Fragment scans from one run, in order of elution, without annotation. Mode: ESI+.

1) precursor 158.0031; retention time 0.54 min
78.997:11.9, 97.008:43.6, 106.992:58.4, 125.003:100.0

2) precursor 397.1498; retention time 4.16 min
111.044:46.1, 213.091:52.1, 227.107:47.7, 255.103:47.0, 273.112:62.8, 291.132:70.8, 301.108:66.0, 305.107:45.3,
315.123:49.7, 319.122:66.0, 333.136:54.8, 347.119:54.7, 351.151:46.6, 361.128:56.0, 365.133:87.5, 379.145:86.5,
380.135:64.1, 397.155:100.0

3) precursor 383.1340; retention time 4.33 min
203.107:67.2, 217.086:74.7, 227.107:62.5, 231.101:66.7, 245.080:62.6, 259.096:85.0, 273.113:74.8, 287.092:78.3,
305.104:60.8, 319.119:81.5, 333.100:60.8, 347.114:69.4, 351.116:64.5, 351.159:61.3, 365.122:81.4, 365.171:74.9,
366.161:69.8, 383.137:100.0

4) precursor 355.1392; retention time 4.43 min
161.096:46.8, 175.076:49.1, 189.091:54.4, 203.107:76.3, 217.086:62.0, 231.102:72.9, 245.118:48.4, 259.097:60.9,
273.112:46.9, 277.108:49.8, 291.123:60.7, 305.105:42.2, 319.118:60.5, 320.114:100.0, 323.122:55.1, 337.131:84.5,
338.127:53.4, 355.143:55.3

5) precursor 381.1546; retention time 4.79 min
157.101:36.3, 215.107:48.1, 229.086:34.3, 229.122:48.9, 243.101:45.8, 257.118:50.5, 271.133:37.5, 285.112:51.6,
289.108:36.7, 299.128:45.1, 303.124:63.4, 317.139:50.0, 321.138:34.0, 331.123:39.1, 345.134:48.4, 349.139:100.0,
363.146:73.7, 381.158:97.3

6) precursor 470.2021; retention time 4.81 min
297.112:47.7, 329.138:54.6, 339.123:45.0, 343.120:47.1, 343.148:44.6, 357.134:65.8, 371.149:53.3, 375.148:47.2,
389.113:43.8, 389.164:78.6, 399.141:42.6, 403.145:44.7, 407.172:41.8, 417.156:93.5, 435.123:47.9, 435.172:100.0,
453.143:45.4, 453.177:46.4

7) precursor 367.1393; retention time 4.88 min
159.081:43.3, 173.096:52.5, 201.091:48.2, 215.107:61.5, 229.086:45.4, 229.122:45.5, 243.101:61.7, 257.117:52.1,
261.111:44.7, 275.129:43.7, 289.108:61.3, 303.124:58.9, 321.135:40.6, 331.155:45.4, 335.120:59.4, 335.160:43.2,
349.131:66.5, 367.141:100.0

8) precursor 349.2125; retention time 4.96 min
157.101:4.8, 201.091:4.9, 211.112:4.2, 215.107:5.3, 215.156:6.1, 229.086:4.7, 229.122:4.6, 243.101:5.1,
271.134:4.6, 285.113:4.5, 285.148:4.4, 289.111:4.2, 303.123:5.4, 317.110:7.3, 317.148:6.0, 331.120:5.7,
331.157:8.8, 349.213:100.0

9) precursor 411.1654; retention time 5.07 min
201.091:52.6, 213.091:58.8, 227.107:63.3, 255.102:55.6, 269.117:61.8, 273.112:65.5, 287.128:69.7, 301.108:54.9,
301.139:53.6, 315.123:88.5, 333.134:72.7, 347.152:62.8, 361.132:60.9, 375.144:62.0, 379.148:75.2, 393.157:100.0,
394.153:67.2, 411.169:89.5

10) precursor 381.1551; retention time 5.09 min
159.081:43.0, 173.096:48.2, 215.107:59.4, 229.122:48.5, 243.101:64.9, 257.118:70.6, 271.133:47.5, 275.128:43.3,
285.112:62.1, 303.124:67.2, 314.131:48.7, 317.139:72.6, 331.121:54.4, 345.134:47.8, 349.095:100.0, 349.138:85.4,
363.144:84.1, 381.159:93.7

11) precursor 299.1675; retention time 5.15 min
81.070:18.9, 93.070:18.1, 95.086:18.2, 105.070:14.8, 107.086:20.4, 119.086:15.4, 135.080:16.0, 161.060:16.8,
163.075:16.4, 173.133:18.8, 175.076:15.5, 179.071:18.1, 189.055:17.6, 193.086:22.4, 207.065:22.4, 221.081:23.2,
239.090:18.0, 299.168:100.0

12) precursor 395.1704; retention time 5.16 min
157.101:52.5, 173.096:58.9, 183.116:53.8, 215.107:62.5, 229.123:58.5, 243.101:66.3, 257.117:59.9, 271.133:75.1,
285.113:67.7, 299.128:58.4, 313.144:62.9, 317.139:79.8, 331.118:66.4, 331.160:61.4, 359.150:62.3, 363.153:100.0,
377.164:90.5, 378.157:60.5

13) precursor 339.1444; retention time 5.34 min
159.081:55.0, 173.096:68.0, 187.112:52.9, 191.107:51.0, 196.097:56.4, 201.091:75.8, 215.107:82.3, 219.102:64.4,
229.086:54.9, 233.117:72.9, 243.102:75.4, 247.095:52.5, 261.111:100.0, 275.128:69.8, 279.124:55.3, 303.123:58.4,
321.134:89.6, 339.141:72.5

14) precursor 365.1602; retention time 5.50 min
157.101:41.3, 185.096:38.1, 199.112:44.8, 213.091:41.6, 227.107:52.7, 241.122:46.1, 245.118:39.6, 259.133:39.5,
269.117:48.8, 273.114:47.9, 287.128:54.0, 301.144:52.1, 305.140:45.7, 319.155:40.0, 329.139:42.5, 333.141:76.1,
347.150:74.6, 365.164:100.0

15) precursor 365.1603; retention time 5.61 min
157.101:47.0, 171.117:48.1, 185.096:50.0, 199.112:59.5, 227.107:57.6, 241.123:69.7, 245.117:53.4, 255.138:48.4,
259.132:52.5, 269.117:53.6, 287.128:81.5, 301.144:66.7, 305.141:57.4, 315.124:45.5, 319.155:53.3, 333.141:70.0,
347.151:90.1, 365.163:100.0

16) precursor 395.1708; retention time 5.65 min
201.091:54.7, 211.112:50.0, 215.107:51.1, 229.122:54.2, 253.123:50.7, 257.117:68.0, 271.133:79.1, 285.112:63.2,
285.149:50.3, 299.128:85.6, 313.143:49.2, 317.139:89.8, 331.157:59.5, 345.135:60.8, 359.149:71.2, 363.150:60.6,
377.160:85.2, 395.173:100.0

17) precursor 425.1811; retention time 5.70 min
201.091:70.4, 213.092:72.1, 215.107:78.0, 227.107:88.4, 241.123:74.2, 269.117:90.3, 273.112:79.1, 283.133:76.6,
287.128:84.9, 297.112:69.5, 301.143:91.0, 315.123:76.3, 329.139:93.5, 347.151:100.0, 357.134:70.4, 375.145:83.1,
390.161:79.7, 407.223:89.5

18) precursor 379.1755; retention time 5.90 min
173.096:52.7, 185.096:52.0, 213.091:58.2, 227.107:67.5, 241.122:75.9, 255.101:52.2, 255.138:76.4, 269.118:51.9,
269.154:52.1, 273.113:57.6, 283.133:57.4, 287.128:61.3, 301.107:58.7, 301.144:89.7, 315.159:77.1, 343.155:69.0,
361.166:86.3, 379.178:100.0

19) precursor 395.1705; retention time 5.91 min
109.065:54.6, 173.096:58.3, 215.107:88.3, 229.122:83.6, 239.108:59.7, 243.102:59.6, 243.138:59.2, 257.117:90.2,
271.134:100.0, 285.114:68.3, 299.128:98.9, 317.140:96.6, 331.155:83.5, 345.135:62.4, 359.150:63.9, 363.147:58.3,
377.160:87.4, 395.173:93.0

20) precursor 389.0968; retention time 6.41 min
85.011:7.2, 91.054:11.8, 93.070:11.4, 105.070:10.6, 107.086:9.0, 111.026:7.1, 119.085:14.8, 127.021:9.8,
131.086:9.8, 133.101:7.4, 145.101:7.8, 173.063:7.1, 173.096:7.1, 201.091:8.3, 322.135:7.3, 354.163:8.3,
371.144:7.3, 389.097:100.0

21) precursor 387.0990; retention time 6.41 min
91.054:14.3, 93.070:14.2, 105.070:11.5, 109.065:12.4, 119.085:18.2, 121.065:10.2, 127.075:10.4, 131.086:10.4,
133.101:11.4, 173.095:10.4, 189.091:12.7, 217.086:11.5, 231.101:15.4, 259.096:11.4, 277.106:14.1, 291.123:10.8,
352.147:12.4, 387.099:100.0

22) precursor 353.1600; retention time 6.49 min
173.096:64.3, 187.112:61.9, 201.091:62.5, 215.107:86.5, 229.122:73.1, 233.117:61.1, 243.102:64.6, 247.133:64.7,
257.118:58.1, 258.076:100.0, 261.112:74.6, 275.128:99.0, 289.143:59.6, 303.123:59.2, 318.097:53.6, 321.134:56.2,
335.149:67.8, 353.156:87.5

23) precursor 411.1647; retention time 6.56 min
157.101:59.0, 203.107:54.3, 213.091:62.6, 227.107:68.2, 231.101:54.3, 241.123:57.6, 245.117:60.7, 255.102:62.2,
273.112:81.8, 287.127:72.6, 301.107:61.0, 301.143:64.7, 315.121:64.0, 315.158:65.2, 333.133:75.3, 343.153:57.9,
361.125:54.0, 411.161:100.0

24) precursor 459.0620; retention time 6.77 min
81.070:6.6, 85.011:9.5, 93.070:9.3, 95.086:8.8, 105.070:8.0, 107.085:15.3, 109.065:7.3, 109.101:7.3,
111.026:6.4, 119.085:6.4, 121.101:6.6, 127.021:8.4, 145.102:6.7, 173.063:11.1, 295.172:11.0, 297.188:13.9,
399.042:6.7, 459.062:100.0

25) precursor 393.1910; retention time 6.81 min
109.065:57.0, 157.101:67.0, 199.112:73.6, 227.107:77.5, 241.122:65.2, 255.138:81.6, 269.117:76.6, 269.153:68.3,
283.132:76.0, 287.128:64.7, 297.148:97.8, 301.143:86.0, 315.123:61.6, 315.159:99.2, 329.175:64.0, 343.154:81.1,
375.182:92.9, 393.195:100.0

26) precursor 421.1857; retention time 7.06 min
107.085:31.1, 109.065:30.6, 119.085:30.1, 145.101:33.3, 187.112:29.7, 241.122:33.4, 255.138:30.6, 283.132:37.4,
297.148:32.0, 311.127:30.3, 315.159:29.8, 325.144:34.2, 343.154:38.6, 357.169:29.9, 371.148:35.1, 389.159:34.6,
403.170:45.8, 421.189:100.0

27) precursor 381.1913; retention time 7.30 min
173.096:65.0, 187.112:66.0, 201.091:76.2, 215.107:70.2, 225.128:66.6, 229.123:72.3, 243.102:88.3, 243.138:87.0,
257.117:64.1, 257.154:66.1, 271.133:86.2, 285.148:100.0, 289.143:73.4, 303.122:79.4, 303.158:80.6, 331.154:87.1,
349.126:64.1, 363.181:67.4

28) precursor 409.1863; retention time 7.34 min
95.049:50.1, 157.101:51.5, 211.113:50.0, 225.128:51.9, 229.123:67.1, 239.108:56.3, 253.124:56.0, 257.117:71.7,
271.133:73.9, 285.148:50.4, 299.127:70.2, 313.143:68.0, 317.138:57.2, 331.154:79.5, 359.147:67.3, 377.159:59.8,
391.173:87.5, 409.191:100.0

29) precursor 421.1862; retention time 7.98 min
93.070:31.9, 95.049:26.0, 95.086:27.3, 107.086:28.0, 109.065:40.8, 133.101:29.8, 145.101:31.0, 157.101:32.4,
173.096:28.4, 199.112:26.2, 227.107:26.4, 269.118:26.6, 283.133:32.6, 311.127:29.3, 311.164:29.9, 343.154:31.6,
389.157:27.3, 421.183:100.0

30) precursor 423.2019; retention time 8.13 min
93.070:49.5, 105.070:49.7, 109.065:59.4, 119.086:57.6, 123.081:48.7, 143.086:49.6, 145.101:47.7, 161.097:48.4,
267.138:57.5, 271.133:56.0, 285.149:69.1, 299.164:50.2, 313.143:68.0, 327.159:52.6, 331.153:50.4, 345.170:53.7,
373.163:61.7, 423.208:100.0

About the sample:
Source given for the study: environmental samples
Mass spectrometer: Q Exactive
Method: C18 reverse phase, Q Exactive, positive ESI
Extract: solid phase extraction (PPL), methanol
Material: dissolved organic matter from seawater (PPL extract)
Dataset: Lab ETNP 2017 and 2018
Repository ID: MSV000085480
